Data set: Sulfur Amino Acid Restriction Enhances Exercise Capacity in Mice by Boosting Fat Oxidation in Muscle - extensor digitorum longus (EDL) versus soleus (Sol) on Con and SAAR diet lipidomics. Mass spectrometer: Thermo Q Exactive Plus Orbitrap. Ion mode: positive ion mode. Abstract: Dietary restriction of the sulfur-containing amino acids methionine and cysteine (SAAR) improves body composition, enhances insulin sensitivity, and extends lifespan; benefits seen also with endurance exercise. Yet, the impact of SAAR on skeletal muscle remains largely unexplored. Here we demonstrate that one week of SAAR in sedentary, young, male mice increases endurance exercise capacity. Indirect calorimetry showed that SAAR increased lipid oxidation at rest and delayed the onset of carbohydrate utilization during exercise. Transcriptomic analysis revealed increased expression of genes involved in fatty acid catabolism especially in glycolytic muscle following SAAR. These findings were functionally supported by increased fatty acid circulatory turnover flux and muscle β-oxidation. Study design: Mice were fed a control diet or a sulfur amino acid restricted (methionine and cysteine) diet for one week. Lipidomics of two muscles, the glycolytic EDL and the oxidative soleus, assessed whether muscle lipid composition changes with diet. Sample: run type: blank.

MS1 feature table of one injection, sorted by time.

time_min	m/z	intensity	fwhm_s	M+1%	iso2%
10.27	381.275	4.6e4	8	-	-
10.27	420.245	3.6e4	20	-	-
10.29	461.362	1.0e5	11	-	-
10.29	412.414	6.7e4	9	-	-
10.29	878.196	5.6e4	7	-	-
10.29	446.310	5.3e4	28	-	-
10.29	571.428	4.4e4	27	-	-
10.29	739.356	4.0e4	70	-	-
10.29	343.172	4.0e4	14	-	-
10.29	700.557	4.0e4	10	-	-
10.32	459.265	1.8e5	10	-	-
10.32	546.370	1.0e5	10	48	-
10.32	460.268	9.1e4	7	-	-
10.32	766.737	7.0e4	11	-	-
10.32	560.385	6.5e4	9	-	-
10.32	273.166	4.4e4	49	-	-
10.32	417.369	4.4e4	8	-	-
10.32	741.581	4.0e4	13	-	-
10.32	483.407	3.3e4	19	-	-
10.34	447.380	1.1e5	11	-	-
10.34	281.247	5.3e4	69	-	-
10.34	334.185	4.8e4	99	-	-
10.34	253.252	4.3e4	7	-	-
10.34	425.398	4.3e4	6	-	-
10.34	337.966	4.0e4	21	-	-
10.34	419.224	3.2e4	11	-	-
10.34	426.320	3.1e4	20	-	-
10.36	715.597	1.9e5	11	61	-
10.36	737.578	1.2e5	11	39	-
10.36	740.597	6.8e4	180	-	-
10.36	439.349	5.5e4	9	-	-
10.36	353.265	4.7e4	9	-	-
10.36	328.320	4.5e4	6	-	-
10.36	518.368	4.5e4	59	-	-
10.36	418.243	3.9e4	9	-	-
10.36	623.571	3.4e4	7	-	-
10.36	425.214	3.3e4	20	-	-
10.39	772.691	1.2e5	14	59	-
10.39	482.456	6.1e4	16	-	-
10.39	407.387	4.9e4	6	-	-
10.39	964.712	3.8e4	14	-	-
10.39	532.384	3.7e4	21	-	-
10.39	600.446	2.7e4	11	-	-
10.41	757.654	1.7e5	11	49	-
10.41	744.660	1.4e5	10	-	-
10.41	465.429	1.0e5	14	36	-
10.41	798.707	8.6e4	13	74	-
10.41	552.534	5.9e4	17	-	-
10.41	274.273	5.1e4	102	-	-
10.41	453.317	5.1e4	9	-	-
10.41	510.357	4.7e4	9	-	-
10.41	392.227	3.8e4	13	-	-
10.41	441.187	3.7e4	17	-	-
10.41	731.683	3.6e4	17	-	-
10.41	703.506	3.5e4	16	-	-
10.41	660.487	3.5e4	37	-	-
10.41	492.404	3.4e4	11	-	-
10.43	695.665	7.4e4	11	-	-
10.43	520.332	4.2e4	59	-	-
10.43	582.545	3.8e4	6	-	-
10.43	443.182	3.6e4	21	-	-
10.43	495.440	3.0e4	11	-	-
10.48	762.670	6.6e4	37	-	-
10.48	490.300	4.0e4	40	-	-
10.48	646.378	3.9e4	7	-	-
10.48	265.104	3.6e4	10	-	-
10.48	500.336	3.5e4	11	-	-
10.51	737.614	8.5e4	10	48	-
10.51	397.366	7.0e4	10	-	-
10.51	414.393	4.0e4	6	-	-
10.51	506.331	3.8e4	17	-	-
10.51	414.320	3.5e4	43	-	-
10.53	705.634	1.2e5	62	-	-
10.53	549.415	4.6e4	33	-	-
10.53	490.336	4.1e4	67	-	-
10.53	725.518	3.4e4	24	-	-
10.55	730.243	1.2e5	9	66	-
10.55	743.239	8.3e4	7	-	-
10.55	418.279	4.7e4	73	-	-
10.55	448.217	3.9e4	53	-	-
10.55	542.425	3.8e4	13	-	-
10.55	532.347	3.5e4	14	-	-
10.55	708.027	3.4e4	11	-	-
10.55	488.321	2.9e4	10	-	-
10.58	444.378	1.4e5	10	-	-
10.58	459.414	9.2e4	7	-	-
10.58	362.302	8.3e4	7	-	-
10.58	519.138	8.2e4	6	-	-
10.58	371.100	7.3e4	11	-	-
10.58	250.177	6.8e4	10	-	-
10.58	424.281	6.0e4	7	-	-
10.58	624.235	4.7e4	77	-	-
10.58	419.225	4.6e4	22	-	-
10.58	335.313	4.5e4	17	-	-
10.58	788.609	4.3e4	59	-	-
10.58	290.159	3.7e4	22	-	-
10.58	272.294	3.6e4	16	-	-
10.58	416.263	3.5e4	9	-	-
10.58	554.513	3.4e4	13	-	-
10.58	297.242	3.2e4	13	-	-
10.58	547.287	2.9e4	14	-	-
10.60	796.784	1.5e5	11	46	-
10.60	436.398	1.3e5	13	-	-
10.60	266.172	1.2e5	11	-	-
10.60	419.372	8.0e4	9	-	-
10.60	363.252	4.9e4	14	-	-
10.60	722.394	3.8e4	34	-	-
10.60	350.304	3.3e4	14	-	-
10.60	746.561	3.0e4	21	-	-
10.63	306.276	9.1e4	10	-	-
10.63	688.498	7.1e4	11	-	-
10.63	700.557	3.8e4	19	-	-
10.63	532.410	3.0e4	11	-	-
10.65	522.203	9.9e4	9	-	-
10.65	767.732	8.0e4	10	-	-
10.65	810.801	5.9e4	10	-	-
10.65	523.471	4.1e4	20	-	-
10.65	299.257	3.9e4	16	-	-
10.65	734.666	3.4e4	19	-	-
10.65	446.274	3.0e4	19	-	-
10.67	445.119	9.1e4	14	-	-
10.67	540.498	6.8e4	29	-	-
10.67	689.981	5.6e4	174	-	-
10.67	593.441	4.9e4	46	-	-
10.67	554.905	4.7e4	27	-	-
10.67	356.291	4.0e4	20	-	-
10.67	557.467	3.8e4	9	-	-
10.70	334.310	2.0e5	19	-	-
10.70	473.280	1.1e5	7	-	-
10.70	846.762	8.3e4	7	-	-
10.70	400.377	8.1e4	10	-	-
10.70	825.718	6.7e4	16	52	-
10.70	400.320	6.3e4	51	-	-
10.70	251.200	5.2e4	97	-	-
10.70	637.467	4.8e4	17	-	-
10.70	693.628	4.4e4	6	-	-
10.70	681.495	4.0e4	19	-	-
10.70	369.187	3.2e4	11	-	-
10.72	399.346	5.4e4	41	-	-
10.72	560.385	5.0e4	7	-	-
10.72	434.274	3.6e4	86	-	-
10.72	591.429	3.2e4	16	-	-
10.72	269.247	3.0e4	13	-	-
10.75	488.357	4.9e4	74	-	-
10.75	767.605	4.0e4	17	-	-
10.75	483.407	3.9e4	9	-	-
10.75	263.164	3.8e4	27	-	-
10.75	281.099	3.0e4	13	-	-
10.77	532.384	3.4e4	11	-	-
10.79	354.336	5.2e4	9	-	-
10.79	827.762	3.6e4	40	-	-
10.79	500.430	3.5e4	9	-	-
10.82	419.235	4.8e4	6	-	-
10.82	298.310	4.8e4	14	-	-
10.82	532.347	3.8e4	34	-	-
10.82	396.331	3.6e4	33	-	-
10.82	687.603	3.5e4	14	-	-
10.82	876.765	3.0e4	9	-	-
10.84	293.283	1.4e5	11	-	-
10.84	375.346	5.8e4	10	-	-
10.84	392.372	4.8e4	7	-	-
10.84	413.231	3.2e4	13	-	-
10.87	339.325	4.8e4	14	-	-
10.87	554.905	4.5e4	57	-	-
10.87	267.267	4.4e4	9	-	-
10.87	432.258	4.3e4	34	-	-
10.87	681.995	3.5e4	24	-	-
10.87	272.294	3.5e4	36	-	-
10.87	488.321	3.4e4	30	-	-
10.87	594.972	3.4e4	24	-	-
10.87	727.613	3.2e4	9	-	-
10.89	637.467	5.0e4	9	-	-
10.89	353.156	4.7e4	64	-	-
10.89	280.263	4.7e4	76	-	-
10.89	504.316	4.5e4	34	-	-
10.89	841.778	3.9e4	37	-	-
10.89	804.717	3.9e4	42	-	-
10.89	337.161	3.7e4	13	-	-
10.89	438.226	3.6e4	23	-	-
10.89	327.141	3.5e4	14	-	-
10.89	392.227	3.4e4	36	-	-
10.91	517.255	1.4e5	183	-	-
10.91	282.221	7.2e4	21	-	-
10.91	318.263	5.2e4	72	-	-
10.91	889.778	5.1e4	31	-	-
10.91	360.207	4.3e4	53	-	-
10.91	281.135	4.0e4	31	-	-
10.91	964.712	4.0e4	24	-	-
10.94	794.154	1.6e5	8	30	-
10.94	401.340	9.6e4	10	-	-
10.94	402.336	8.3e4	9	-	-
10.94	293.207	7.3e4	29	-	-
10.94	734.096	7.3e4	8	-	-
10.94	701.030	7.0e4	11	50	-
10.94	329.156	6.1e4	44	-	-
10.94	446.289	5.9e4	69	-	-
10.94	446.310	5.3e4	49	-	-
10.94	476.285	5.1e4	47	-	-
10.94	532.274	4.9e4	50	-	-
10.94	751.070	4.7e4	64	-	-
